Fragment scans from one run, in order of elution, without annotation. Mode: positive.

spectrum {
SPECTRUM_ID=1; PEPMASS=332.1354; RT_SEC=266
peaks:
149.0584(1000)
105.0317(322)
150.0616(163)
158.1263(55)
106.0337(54)
223.0625(54)
259.2005(43)
294.2149(43)
121.0595(41)
263.1936(41)
251.2381(40)
137.0563(38)
147.0786(38)
105.0665(37)
123.0392(37)
242.1267(37)
295.1955(37)
133.1280(35)
169.0851(35)
227.0284(35)
266.9947(35)
121.0989(34)
300.1659(34)
91.0539(32)
110.9694(32)
209.0135(32)
330.2089(32)
151.0912(31)
262.1794(31)
291.1243(31)
330.1763(31)
207.0378(29)
224.0635(29)
225.0457(29)
227.1093(29)
292.0205(29)
}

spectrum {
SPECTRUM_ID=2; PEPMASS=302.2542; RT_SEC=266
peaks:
266.2458(1000)
267.2484(278)
236.2352(223)
284.2544(138)
249.2164(91)
285.2580(65)
264.2270(64)
112.0773(57)
234.2210(53)
200.1983(51)
268.2501(51)
237.2371(44)
246.2184(44)
127.1097(40)
183.1733(37)
212.0811(37)
105.0328(34)
248.2365(31)
136.0714(30)
265.2333(30)
239.1639(29)
122.0570(28)
211.0700(27)
267.1535(27)
106.0630(26)
109.1003(26)
165.1275(26)
185.1147(26)
233.0928(26)
240.8973(26)
95.0874(25)
149.1160(25)
255.2501(25)
226.9508(24)
250.0580(24)
262.8175(24)
}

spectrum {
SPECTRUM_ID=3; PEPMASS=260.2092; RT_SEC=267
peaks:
106.0850(1000)
199.1683(679)
88.0719(375)
139.0701(196)
242.2167(174)
200.1761(136)
149.0067(130)
215.0081(125)
250.1272(125)
105.0340(120)
107.0867(120)
199.0467(120)
198.8223(109)
237.0249(109)
239.9447(109)
117.0897(103)
185.1147(103)
187.0675(103)
258.2576(87)
}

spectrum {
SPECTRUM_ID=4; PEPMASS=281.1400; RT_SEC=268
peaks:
211.0736(1000)
225.0892(881)
197.0568(565)
181.0603(452)
178.0784(361)
165.0655(328)
199.0732(271)
149.0210(226)
150.0230(220)
198.0607(215)
166.0716(186)
169.0655(169)
147.0379(164)
95.0885(158)
237.1720(158)
143.0727(153)
213.0920(147)
239.1033(147)
117.0682(141)
167.0838(141)
229.1005(141)
261.1687(141)
262.0898(141)
263.1423(141)
133.0824(136)
179.1079(136)
209.1375(136)
247.1685(136)
128.0642(130)
129.0696(130)
135.1130(130)
258.0821(130)
264.1182(130)
264.1570(130)
265.1725(130)
155.0838(124)
}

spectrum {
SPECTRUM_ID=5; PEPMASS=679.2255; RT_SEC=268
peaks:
365.1338(1000)
337.1042(324)
366.1393(175)
338.1039(104)
333.2059(51)
311.6831(42)
293.2386(37)
339.1053(37)
353.1941(37)
452.1590(34)
195.1055(33)
421.9139(33)
464.7635(33)
565.2205(33)
618.9390(33)
163.0733(32)
349.2074(32)
520.1607(32)
139.0749(31)
336.2279(31)
236.0985(29)
278.0685(29)
367.8821(29)
210.1162(28)
219.0803(28)
256.0927(28)
377.2068(28)
388.1156(28)
409.1883(28)
653.6960(28)
663.8424(28)
161.1358(27)
213.1473(27)
281.1370(27)
361.1748(27)
365.0618(27)
}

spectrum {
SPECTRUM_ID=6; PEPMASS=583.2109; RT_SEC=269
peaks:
267.1552(1000)
345.1732(660)
268.1549(639)
273.2558(617)
337.1067(596)
581.3483(596)
332.1451(574)
402.4796(574)
155.1085(553)
169.1058(553)
233.0717(553)
269.1566(553)
436.0914(553)
113.0738(532)
179.0360(532)
240.0958(532)
466.1360(532)
245.1391(511)
328.6938(511)
425.2569(511)
428.1193(511)
463.1918(511)
506.2885(511)
581.4869(511)
403.1580(490)
422.8373(490)
141.1104(468)
213.1589(468)
221.1509(468)
348.3645(468)
413.3007(468)
419.2676(468)
429.1772(468)
431.2019(468)
435.4481(468)
524.0675(468)
}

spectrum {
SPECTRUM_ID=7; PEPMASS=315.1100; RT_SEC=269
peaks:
149.0577(1000)
105.0327(314)
150.0592(222)
177.0905(167)
277.2154(108)
99.0419(77)
163.0697(67)
281.1489(67)
167.1032(62)
171.0455(62)
241.1937(59)
143.0108(57)
278.2518(57)
293.1364(57)
178.0876(54)
235.1982(54)
290.1655(54)
123.0431(52)
276.1886(52)
291.0840(52)
296.0609(52)
135.1103(49)
177.0438(49)
243.1491(49)
295.2244(49)
}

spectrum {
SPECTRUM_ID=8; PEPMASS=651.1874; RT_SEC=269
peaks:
337.1024(1000)
338.1055(170)
411.1875(113)
459.2579(113)
230.1097(93)
604.4971(88)
105.0320(82)
123.1181(80)
201.1335(77)
649.3975(77)
149.0577(74)
213.9608(71)
335.1920(71)
95.0487(69)
296.1430(69)
337.1970(66)
356.0994(66)
494.2246(66)
607.0074(66)
616.3597(66)
307.1716(63)
620.7109(63)
631.3563(63)
213.1037(60)
279.1237(60)
289.1910(60)
329.9962(60)
371.8854(60)
469.2016(60)
569.1836(60)
637.2598(60)
241.0888(58)
271.1139(58)
307.8166(58)
354.2260(58)
391.2907(58)
}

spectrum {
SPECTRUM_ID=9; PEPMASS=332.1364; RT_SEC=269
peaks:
149.0589(1000)
105.0324(364)
150.0609(235)
294.2096(99)
311.2199(81)
196.1431(64)
295.1869(54)
212.1007(43)
225.0381(41)
106.0328(39)
149.0238(39)
175.0732(39)
319.1402(39)
169.0828(38)
224.1323(38)
293.2063(38)
315.2347(38)
145.0628(36)
151.1476(36)
217.0779(36)
312.2168(36)
322.1628(36)
135.0760(35)
151.0595(35)
167.1417(35)
177.0861(35)
235.0579(35)
269.0261(35)
312.1536(35)
95.0836(33)
183.1374(33)
235.1097(33)
299.1786(33)
315.2806(33)
164.0766(31)
198.0970(31)
}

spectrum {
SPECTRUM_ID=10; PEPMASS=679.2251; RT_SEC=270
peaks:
365.1351(1000)
337.1021(470)
366.1377(248)
338.1042(109)
335.1827(72)
149.0577(49)
357.2131(45)
387.2269(39)
472.2166(39)
630.5372(39)
151.0987(36)
331.0553(36)
538.3057(36)
677.3427(36)
245.1387(35)
258.9385(35)
121.0597(34)
468.9518(34)
651.7047(34)
181.0249(32)
187.0730(32)
196.1987(32)
236.0771(32)
324.9916(32)
405.2220(32)
178.0928(31)
195.0642(31)
230.9277(31)
236.1168(31)
401.1325(31)
575.2615(31)
152.0754(29)
229.0793(29)
252.0711(29)
315.1109(29)
369.1914(29)
}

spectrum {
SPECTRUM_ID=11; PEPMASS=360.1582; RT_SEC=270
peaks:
163.0736(1000)
105.0318(364)
164.0778(193)
298.2787(55)
165.0773(40)
267.1933(31)
323.1877(30)
107.0486(29)
149.0213(29)
213.1646(29)
232.0744(29)
245.0750(29)
341.1550(29)
127.1109(27)
131.0899(27)
189.1098(27)
209.1461(27)
255.1200(27)
274.0780(27)
343.2145(27)
277.1111(26)
313.2293(26)
340.0872(26)
227.0617(25)
275.1685(25)
279.1952(25)
280.2542(25)
286.1864(25)
305.0879(25)
310.1931(25)
342.2833(25)
157.9491(24)
183.1104(24)
308.1759(24)
325.1995(24)
340.2669(24)
}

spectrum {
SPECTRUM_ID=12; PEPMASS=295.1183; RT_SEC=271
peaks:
211.0739(1000)
212.0764(154)
275.2555(44)
153.0681(39)
277.2154(38)
183.0751(35)
115.0524(33)
253.0817(29)
165.0694(28)
181.0638(28)
155.0819(27)
237.0943(27)
258.1935(26)
133.0645(25)
168.0546(25)
152.0631(22)
278.1226(22)
257.2445(20)
}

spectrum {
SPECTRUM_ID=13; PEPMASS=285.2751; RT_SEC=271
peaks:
240.2311(1000)
241.2329(186)
239.1385(101)
215.0963(88)
249.0529(88)
117.0875(85)
162.1316(85)
121.1012(82)
130.1151(82)
202.0479(82)
155.1035(78)
243.0869(78)
283.2241(78)
145.0986(75)
161.0171(75)
128.0622(72)
215.1809(72)
187.1327(69)
202.1044(69)
202.1836(69)
203.1459(69)
219.1390(69)
109.0967(65)
243.2298(65)
262.0863(65)
269.1531(65)
91.0540(62)
117.0724(62)
138.1292(62)
139.1100(62)
141.9736(62)
152.0067(62)
186.0925(62)
237.0952(62)
244.2352(62)
246.2153(62)
}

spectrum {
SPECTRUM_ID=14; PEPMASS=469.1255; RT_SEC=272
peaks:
467.2475(1000)
342.1397(883)
117.0681(824)
428.2877(824)
409.1357(765)
261.1067(735)
354.1659(735)
403.1857(735)
245.0940(706)
325.2997(706)
370.1236(706)
219.9963(677)
239.1293(677)
353.1863(677)
253.0726(647)
262.1052(647)
130.1605(618)
336.2227(618)
105.0686(588)
180.0375(588)
189.0386(588)
209.1143(588)
225.1423(588)
295.0865(588)
305.1746(588)
330.2019(588)
337.0982(588)
345.1729(588)
383.2387(588)
436.3444(588)
466.2989(588)
105.0360(559)
225.0379(559)
244.1420(559)
291.1856(559)
293.2145(559)
}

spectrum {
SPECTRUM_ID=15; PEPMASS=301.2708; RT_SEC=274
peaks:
240.2308(1000)
241.2328(330)
113.0591(95)
258.2477(70)
106.0400(65)
254.2472(63)
221.1566(51)
162.1214(46)
267.1634(46)
265.1782(44)
157.0806(42)
243.1595(42)
104.0691(40)
147.1124(40)
256.2229(40)
121.0990(38)
123.1158(38)
153.1264(38)
194.1958(38)
217.1920(38)
239.9662(38)
264.1405(38)
266.2482(38)
105.0686(36)
161.1255(36)
178.0876(32)
}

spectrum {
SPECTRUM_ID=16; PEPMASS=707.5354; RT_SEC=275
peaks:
365.1346(1000)
366.1369(323)
365.2747(125)
367.1380(121)
557.3431(94)
215.0204(83)
443.5334(73)
177.0912(70)
359.1746(70)
645.2691(68)
105.0339(62)
509.3326(59)
603.0797(59)
641.0187(59)
295.0078(57)
322.6872(57)
366.2818(57)
564.0670(57)
307.2680(55)
615.3624(55)
121.0640(53)
271.9097(53)
281.1766(53)
571.0913(53)
622.3657(53)
152.0875(51)
259.1366(51)
300.1936(51)
355.0081(51)
399.1357(51)
495.2854(51)
126.0984(48)
163.0797(48)
205.1001(48)
205.1228(48)
236.1268(48)
}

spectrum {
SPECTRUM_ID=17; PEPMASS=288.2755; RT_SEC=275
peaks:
272.2560(1000)
254.2450(805)
106.0839(331)
242.2462(179)
121.1013(171)
241.2338(171)
286.2846(128)
224.2328(124)
273.2538(124)
237.2171(113)
226.1578(109)
247.0990(109)
271.1863(109)
99.0815(105)
113.0594(105)
177.1654(105)
223.1719(101)
237.1841(101)
228.2313(93)
240.2313(93)
261.0735(93)
271.2775(93)
91.0578(89)
95.0845(89)
97.0654(89)
157.0907(86)
201.1137(86)
213.0456(86)
225.0738(86)
229.1846(86)
255.2458(86)
263.0819(86)
126.0963(82)
137.9307(82)
245.0593(82)
107.0835(78)
}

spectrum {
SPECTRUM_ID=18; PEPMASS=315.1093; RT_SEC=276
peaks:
149.0588(1000)
105.0329(233)
150.0607(127)
177.0920(127)
260.1436(59)
208.1409(57)
263.1303(57)
127.0716(52)
149.0941(52)
195.1058(52)
225.9187(52)
227.0796(52)
278.2441(52)
187.0947(50)
236.0556(50)
261.0896(50)
275.0893(50)
151.0596(48)
229.0703(48)
277.1872(48)
201.0883(45)
249.2131(45)
106.0369(43)
259.2361(43)
262.0671(43)
}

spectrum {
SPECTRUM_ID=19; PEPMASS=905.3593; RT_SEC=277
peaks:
473.2009(1000)
777.3570(576)
155.0665(493)
671.3008(466)
902.4570(452)
689.2973(439)
602.2362(425)
526.7884(411)
901.4326(411)
101.0644(397)
135.0807(397)
759.3389(397)
543.2315(384)
321.1787(370)
420.0334(370)
217.1073(356)
544.2471(356)
206.0981(342)
327.1365(342)
347.0967(342)
397.0260(342)
345.1364(329)
585.1364(329)
690.2432(329)
150.0912(315)
173.0823(315)
183.1159(315)
184.1181(315)
189.0880(315)
257.0035(315)
309.1681(315)
455.1857(315)
487.2616(315)
583.2479(315)
590.2308(315)
141.0929(301)
}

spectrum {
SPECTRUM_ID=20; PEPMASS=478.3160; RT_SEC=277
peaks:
316.2841(1000)
317.2869(301)
253.1415(245)
442.3056(245)
322.2735(210)
254.1566(196)
293.1774(196)
298.2681(189)
309.3499(189)
237.1414(182)
256.0482(182)
145.0964(175)
224.1056(175)
476.2477(175)
173.1346(168)
290.2774(168)
94.0724(161)
117.0919(161)
147.0041(161)
153.0848(161)
367.1313(161)
145.0509(154)
281.1370(154)
294.2200(154)
317.1261(154)
391.2004(154)
425.2857(154)
119.0491(147)
137.1300(147)
240.1266(147)
293.2284(147)
435.0728(147)
95.0797(140)
113.0569(140)
239.1263(140)
261.1090(140)
}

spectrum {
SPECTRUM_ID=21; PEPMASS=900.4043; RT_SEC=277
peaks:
155.0688(1000)
173.0811(757)
161.0947(459)
817.3693(419)
883.4160(419)
143.0870(405)
360.2045(405)
313.2189(392)
649.2983(378)
500.1162(365)
589.3424(365)
671.2939(365)
865.3972(365)
292.1638(351)
698.7257(351)
207.1183(338)
434.2749(338)
538.2304(338)
751.7496(338)
109.0678(324)
156.0683(324)
185.0067(324)
218.1133(324)
271.1304(324)
349.2001(324)
363.8739(324)
148.0933(311)
199.1127(311)
224.0580(311)
227.1307(311)
235.1494(311)
247.0992(311)
745.1628(311)
898.4122(311)
138.9179(297)
273.1638(297)
}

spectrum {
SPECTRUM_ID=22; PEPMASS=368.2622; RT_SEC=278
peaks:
350.2672(1000)
366.1372(871)
351.2690(290)
365.1284(106)
288.0662(97)
340.1825(87)
239.1091(84)
110.0916(77)
140.1060(77)
281.0335(77)
282.2079(77)
111.1162(74)
128.9860(74)
168.0966(74)
172.0975(74)
289.2213(74)
207.0667(71)
265.1174(71)
360.2080(71)
171.0220(68)
198.1249(68)
261.0960(68)
285.2722(68)
350.3190(68)
131.0739(65)
211.1404(65)
216.0071(65)
231.1754(65)
269.0554(65)
149.0577(61)
163.1128(61)
313.2011(61)
346.2451(61)
351.2106(58)
366.1859(58)
275.1931(55)
}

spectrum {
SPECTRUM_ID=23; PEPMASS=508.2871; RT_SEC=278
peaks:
473.2737(1000)
401.2155(856)
273.1679(767)
111.0424(240)
274.1736(204)
474.2738(202)
402.2208(198)
201.1102(174)
491.2829(145)
109.0988(104)
101.0576(102)
475.2781(67)
403.2238(57)
129.0516(51)
291.1823(46)
112.0471(44)
275.1703(41)
492.2842(41)
155.1035(36)
147.0632(33)
412.1414(30)
145.1011(28)
131.0626(27)
505.2654(27)
435.0581(26)
467.1022(26)
165.0951(25)
165.1249(25)
265.1206(25)
338.1029(25)
107.0815(24)
378.7025(24)
166.1331(23)
359.2435(23)
388.2682(23)
489.1547(23)
}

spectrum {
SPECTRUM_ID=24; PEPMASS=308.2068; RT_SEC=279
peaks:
270.1358(1000)
284.0276(964)
193.1169(857)
146.1014(821)
222.1246(821)
246.0562(821)
271.0286(821)
251.0556(786)
127.1119(750)
180.0936(750)
233.0776(750)
92.0508(714)
126.0896(714)
219.1390(714)
239.1016(714)
255.1675(714)
295.1002(714)
115.0505(678)
121.0640(678)
186.1115(678)
194.9891(678)
262.1861(678)
289.2111(678)
291.1948(500)
}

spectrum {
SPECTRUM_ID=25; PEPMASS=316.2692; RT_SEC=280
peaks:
149.0580(1000)
280.2622(323)
105.0322(272)
150.0616(208)
177.0880(122)
281.2630(104)
278.2402(76)
261.1870(61)
250.2489(59)
228.0333(46)
256.1149(46)
298.2708(46)
218.0691(44)
297.1702(44)
165.9922(43)
252.2663(43)
160.9919(41)
178.0902(41)
161.1332(40)
298.3023(40)
299.1702(40)
127.1164(38)
175.0442(38)
214.1032(38)
163.0722(36)
263.2335(36)
266.1705(36)
299.2796(36)
308.8708(36)
110.0541(35)
148.9170(35)
216.0305(35)
282.2668(35)
296.9954(35)
135.0413(33)
155.1184(33)
}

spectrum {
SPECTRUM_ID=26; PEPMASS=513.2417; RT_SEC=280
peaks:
398.1397(1000)
183.1185(929)
99.0459(893)
229.1184(893)
425.1297(893)
495.2531(893)
179.0998(858)
511.3442(858)
109.0645(822)
127.0357(822)
380.8179(822)
441.2171(822)
125.0603(786)
201.1391(786)
202.1102(786)
219.1332(786)
342.1508(786)
105.0320(750)
205.1259(750)
311.1777(750)
375.1860(750)
443.2825(750)
455.1187(750)
139.0725(714)
160.0851(714)
221.1095(714)
293.1837(714)
347.2373(714)
351.1084(714)
371.2415(714)
392.2232(714)
452.0827(714)
510.3405(714)
111.0491(679)
351.1829(679)
395.0435(679)
}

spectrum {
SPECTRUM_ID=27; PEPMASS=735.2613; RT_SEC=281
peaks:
691.3102(1000)
197.1160(536)
179.0785(518)
324.1283(518)
476.9504(518)
490.7653(500)
421.2141(482)
536.8195(482)
367.1996(464)
420.2165(464)
276.1257(446)
351.1716(446)
571.2913(446)
732.3284(446)
151.0711(429)
168.1095(429)
219.1449(429)
241.1010(429)
259.1432(429)
357.7068(429)
726.4435(429)
227.1275(411)
334.2062(411)
433.6989(411)
245.1589(393)
439.1481(393)
440.9331(393)
160.1102(375)
177.0463(375)
220.0730(375)
283.0134(375)
361.1633(375)
369.2063(375)
391.2079(375)
417.2060(375)
457.3013(375)
}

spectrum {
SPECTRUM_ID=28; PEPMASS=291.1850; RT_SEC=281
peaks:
289.2916(1000)
273.1850(137)
288.2884(125)
233.1514(72)
155.0911(43)
274.1910(43)
103.0548(42)
231.1240(42)
164.0511(39)
191.1796(39)
214.0857(39)
230.1548(39)
244.1296(39)
147.1101(37)
107.0486(35)
179.1450(35)
226.2265(35)
247.0896(35)
227.0526(34)
271.2873(34)
106.0860(32)
165.0892(32)
169.0207(32)
179.0679(31)
193.1170(31)
279.0140(31)
289.0952(29)
}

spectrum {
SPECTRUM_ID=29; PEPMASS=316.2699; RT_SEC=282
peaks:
280.2618(1000)
281.2653(170)
250.2510(153)
149.0586(89)
298.2713(73)
197.1882(36)
278.2476(32)
263.2355(29)
299.2733(28)
282.2688(23)
214.2152(23)
251.2523(23)
}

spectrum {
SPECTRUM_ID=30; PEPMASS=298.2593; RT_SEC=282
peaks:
280.2611(1000)
281.2626(260)
257.2440(183)
179.0651(170)
278.2450(145)
282.2646(135)
258.2505(121)
109.1001(97)
194.0934(90)
95.0859(86)
96.0787(86)
177.0916(86)
189.1178(86)
267.0079(86)
125.1314(83)
197.1935(83)
248.2409(83)
282.1644(83)
105.0320(80)
106.0347(80)
121.0662(80)
217.0455(80)
250.2526(80)
121.0312(76)
123.0761(76)
137.0936(76)
173.1344(76)
162.0480(73)
280.9334(73)
91.0532(69)
105.0706(69)
171.0969(69)
239.2326(69)
251.0555(69)
254.2473(69)
275.2587(69)
}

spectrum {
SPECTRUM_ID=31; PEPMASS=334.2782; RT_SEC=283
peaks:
149.0576(1000)
105.0316(221)
150.0619(221)
316.2827(178)
106.0355(119)
296.1393(82)
107.0373(71)
167.0748(71)
244.1015(71)
257.0988(71)
96.0865(68)
320.1814(68)
100.0277(65)
137.1286(65)
201.0036(65)
295.1274(65)
150.0959(62)
214.9213(62)
319.2358(62)
268.1689(59)
280.2673(59)
311.2091(59)
122.9239(57)
161.0928(57)
177.0859(57)
250.2497(57)
254.2441(57)
298.2673(57)
268.2601(54)
279.2365(54)
}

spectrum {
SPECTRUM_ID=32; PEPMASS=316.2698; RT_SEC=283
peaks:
280.2616(1000)
149.0581(607)
105.0317(282)
250.2513(190)
281.2644(173)
298.2719(149)
177.0880(128)
248.2356(86)
299.2727(73)
97.0967(69)
214.2126(69)
150.0613(67)
251.2558(57)
282.2651(57)
278.2473(55)
95.0835(45)
235.1644(45)
106.0632(43)
242.0991(43)
300.0525(43)
94.0626(42)
118.0748(40)
123.1268(40)
124.0706(40)
220.0434(40)
274.1963(40)
207.1725(38)
263.2345(38)
296.0983(38)
160.1102(36)
237.2208(36)
275.0661(36)
279.2299(36)
106.0337(35)
239.7384(35)
291.0296(35)
}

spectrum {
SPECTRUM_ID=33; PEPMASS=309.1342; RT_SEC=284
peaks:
161.0574(1000)
277.1204(755)
235.0746(732)
137.0587(697)
133.0628(680)
162.0656(576)
267.0986(550)
185.0952(462)
147.0794(389)
163.0730(386)
255.0982(361)
119.0477(354)
107.0476(341)
229.0845(316)
147.0410(308)
131.0486(298)
105.0687(275)
249.1246(273)
171.0804(237)
115.0518(220)
249.0895(220)
128.0594(205)
178.0765(189)
189.0901(182)
129.0700(177)
278.1221(174)
187.0745(172)
158.1041(169)
207.0796(164)
149.0587(159)
281.1533(157)
213.0896(152)
250.1292(149)
157.0644(147)
253.0821(144)
282.1546(144)
}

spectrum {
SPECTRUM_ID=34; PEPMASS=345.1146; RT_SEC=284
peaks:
163.0739(1000)
105.0312(537)
309.1503(110)
164.0784(99)
310.1636(99)
240.2305(79)
179.0945(59)
150.0960(55)
201.1109(55)
221.1125(55)
325.1565(55)
139.1077(53)
149.0553(53)
259.0793(53)
275.0696(53)
139.0702(50)
178.0929(50)
207.1726(50)
106.0355(48)
128.0619(48)
147.0427(48)
245.1839(48)
265.1466(48)
267.2031(46)
96.0515(44)
123.0784(44)
197.1133(44)
221.0120(44)
307.0880(44)
161.1283(42)
182.0708(42)
199.1113(42)
220.0230(42)
245.0656(42)
253.1170(42)
288.0898(42)
}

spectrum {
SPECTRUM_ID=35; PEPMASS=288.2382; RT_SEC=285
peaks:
228.2040(1000)
227.1989(928)
257.0863(333)
261.1378(321)
137.0938(298)
108.0858(286)
95.0836(274)
125.1249(274)
175.9740(274)
286.2806(274)
123.0784(262)
169.0518(262)
240.1543(250)
241.2277(250)
245.1279(250)
268.0715(250)
118.9016(238)
235.2134(238)
106.0881(226)
111.0408(226)
113.0578(226)
135.0806(226)
248.9904(226)
}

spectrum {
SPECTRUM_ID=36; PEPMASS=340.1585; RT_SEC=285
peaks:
177.0890(1000)
163.0737(845)
105.0327(624)
201.1102(240)
338.1054(229)
178.0932(214)
195.0989(115)
240.2329(88)
191.1015(80)
309.1435(63)
203.1205(55)
274.0813(53)
101.0604(50)
257.2425(50)
205.0832(48)
213.1589(48)
275.7163(48)
316.0789(48)
95.0855(46)
125.0949(46)
165.0228(46)
318.1146(46)
177.0041(44)
207.1326(44)
247.0616(44)
277.1178(44)
181.1571(42)
117.0682(40)
307.1859(40)
338.3393(40)
163.1484(38)
257.0640(38)
270.0674(38)
317.1650(38)
189.0415(36)
196.1013(36)
}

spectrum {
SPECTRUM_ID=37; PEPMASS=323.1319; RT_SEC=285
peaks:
177.0904(1000)
105.0335(201)
178.0930(122)
191.1069(94)
123.0409(75)
201.1109(73)
202.1159(73)
285.2779(67)
229.0894(55)
195.0986(51)
215.1081(51)
111.0429(49)
151.0768(49)
152.9839(49)
248.2380(49)
268.1073(47)
303.2779(47)
313.1977(47)
177.1602(45)
305.1088(45)
309.1819(45)
111.1141(43)
207.1011(43)
213.0457(43)
219.0832(43)
244.1204(43)
277.1211(43)
289.1749(43)
306.1967(43)
321.1017(43)
266.1771(41)
97.1007(39)
179.0945(39)
207.0782(39)
233.0504(39)
262.0189(39)
}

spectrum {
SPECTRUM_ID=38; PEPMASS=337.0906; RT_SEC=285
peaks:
177.0899(1000)
105.0343(199)
91.0532(190)
173.1346(147)
201.1110(147)
319.2184(123)
335.2192(123)
243.1088(118)
302.0604(118)
123.0607(114)
211.1058(114)
282.2114(109)
299.0720(109)
297.1806(104)
133.0617(100)
235.2073(100)
95.0797(95)
207.7683(95)
248.0407(95)
277.1178(95)
296.0985(95)
197.0128(90)
335.1819(81)
335.1263(76)
}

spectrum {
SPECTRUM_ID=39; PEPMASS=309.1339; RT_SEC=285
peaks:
161.0582(1000)
235.0739(840)
255.1000(610)
162.0674(560)
137.0575(555)
267.1011(505)
277.1196(483)
107.0449(450)
163.0731(450)
291.1921(308)
115.0523(297)
131.0492(297)
229.0814(297)
149.0570(280)
171.0829(269)
147.0784(253)
185.0950(247)
268.1024(247)
273.1807(231)
131.0852(225)
133.0625(225)
147.0443(220)
189.0866(214)
294.1177(214)
142.0757(209)
221.1540(203)
281.1529(203)
213.0874(176)
201.0868(170)
250.1243(170)
259.1103(170)
127.0748(165)
175.0820(165)
230.0849(154)
233.0961(154)
105.0695(148)
}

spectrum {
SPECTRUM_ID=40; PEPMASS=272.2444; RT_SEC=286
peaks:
254.2472(1000)
255.2496(172)
224.2365(159)
149.0966(109)
236.2429(94)
183.1739(75)
100.0746(56)
225.2371(56)
149.0627(52)
235.1251(52)
141.1175(50)
219.1716(50)
255.1678(48)
237.1568(46)
205.1260(44)
216.1241(44)
171.0715(42)
109.1031(40)
145.0964(40)
151.0182(40)
163.0723(40)
175.9556(40)
212.2021(40)
225.2619(40)
238.2234(40)
256.2537(38)
237.1904(36)
}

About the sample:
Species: Homo sapiens
Acquired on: maXis
Material: skin swab
Title: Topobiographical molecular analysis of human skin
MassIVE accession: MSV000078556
